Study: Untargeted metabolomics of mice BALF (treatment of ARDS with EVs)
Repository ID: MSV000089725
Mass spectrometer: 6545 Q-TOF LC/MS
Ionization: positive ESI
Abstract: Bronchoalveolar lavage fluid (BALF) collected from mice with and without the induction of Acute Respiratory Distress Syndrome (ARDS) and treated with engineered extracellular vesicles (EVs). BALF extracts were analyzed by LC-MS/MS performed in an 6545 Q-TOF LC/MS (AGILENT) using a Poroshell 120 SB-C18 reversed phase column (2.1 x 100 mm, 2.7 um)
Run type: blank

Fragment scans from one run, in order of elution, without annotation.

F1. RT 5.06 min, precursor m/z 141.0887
Mass	abundance
58.0662	182
59.0057	514
68.9808	189
69.0005	217
69.9854	120
79.0123	999
84.9581	254
90.9764	502
95.0073	976
107.0070	277
108.9734	356
109.0184	349
112.0491	394
122.9115	141
122.9474	376
133.0889	341
134.9203	122
141.0862	466

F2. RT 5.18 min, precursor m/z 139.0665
Mass	abundance
60.9841	43
84.9602	251
88.9524	196
89.0175	61
91.0317	58
93.0129	134
95.0840	49
102.9699	940
103.0068	53
105.0081	80
106.9613	46
106.9802	102
107.0269	999
108.9399	130
108.9712	75
115.9634	70
120.9488	72
120.9787	523
121.0065	367
121.0443	522

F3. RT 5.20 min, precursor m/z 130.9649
Mass	abundance
84.9594	999
102.9967	121
130.9649	390

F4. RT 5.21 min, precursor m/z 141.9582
Mass	abundance
71.9472	67
80.9971	151
96.9500	54
97.9690	298
109.9521	358
110.0063	361
118.9565	118
124.0938	167
125.9645	542
125.9955	33
126.0126	19
141.9584	999

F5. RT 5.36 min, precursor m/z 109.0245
Mass	abundance
76.9966	61
79.0118	142
80.9402	43
84.9583	83
90.9751	79
91.0539	44
92.9927	91
95.0080	12
99.9710	24
101.0080	91
107.0050	16
109.0251	999

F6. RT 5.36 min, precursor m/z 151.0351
Mass	abundance
54.9380	38
55.9340	65
56.9398	191
68.9824	361
72.9356	57
73.0025	188
76.0054	70
77.0033	124
81.9657	104
84.9571	253
85.0083	134
85.9604	103
86.9583	428
88.9518	135
88.9674	426
88.9957	94
91.0520	94
92.9969	104
98.9906	58
100.9307	207
101.0084	574
102.9217	82
103.0155	999
106.9797	44
116.9350	142
118.9216	70
118.9927	112
119.0076	32
120.0773	116
122.9466	205
132.8998	122

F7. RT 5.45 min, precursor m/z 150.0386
Mass	abundance
57.0663	71
59.0677	203
69.9393	31
79.9574	83
84.9593	413
85.9616	54
88.0471	105
99.9606	34
101.0055	31
102.0175	42
102.9488	284
104.9651	355
110.9455	139
110.9575	50
113.9419	49
116.9868	584
117.9720	657
117.9888	999
119.9490	160
119.9863	643
131.9510	355
131.9888	140
132.0269	231
133.0464	65
133.9455	90
134.0515	172
135.9318	104
146.9766	53
150.0384	560

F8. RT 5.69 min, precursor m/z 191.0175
Mass	abundance
58.9607	308
73.9703	40
75.0255	112
84.9600	999
84.9856	34
97.0489	389
97.0842	36
116.9445	203
127.0741	293
128.9427	330
129.0637	66
131.0065	169
134.9427	65
136.9305	164
140.9539	290
145.0130	203
146.9517	87
148.1120	500
154.9740	967
155.0172	34
155.9940	201
157.9428	115
162.9083	313
172.9321	837
172.9869	207
176.1105	180

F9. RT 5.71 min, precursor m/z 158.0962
Mass	abundance
57.0675	52
57.9427	49
58.9424	44
68.0033	64
69.9830	52
78.0004	102
84.9591	481
92.9951	104
97.9530	63
98.0552	27
98.9328	72
99.9403	63
102.9381	130
109.9270	34
114.9477	22
118.9171	132
134.9421	57
135.0830	23
142.0655	42
158.0970	999

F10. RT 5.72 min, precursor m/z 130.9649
Mass	abundance
74.9505	69
84.9597	999
86.9544	104
86.9706	36
102.9609	33
102.9960	53
121.9743	47
130.9653	321

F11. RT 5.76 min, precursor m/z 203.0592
Mass	abundance
84.9608	91
99.0791	48
122.9682	322
128.9869	96
136.9843	147
138.9636	226
139.0452	55
139.9631	31
148.9168	32
152.9790	999
156.9829	35
163.9082	54
166.9947	342
170.9903	117
184.8532	38
189.1379	34

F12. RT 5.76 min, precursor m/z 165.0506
Mass	abundance
56.9420	396
68.9815	455
74.9532	53
84.9599	76
86.9534	452
88.9677	999
88.9976	47
100.9317	681
101.0079	473
102.9459	33
103.0136	77
104.9947	34
116.9283	31
116.9913	52
117.0299	35
118.9974	38
132.9029	53
132.9575	56
135.0281	42
146.9612	83
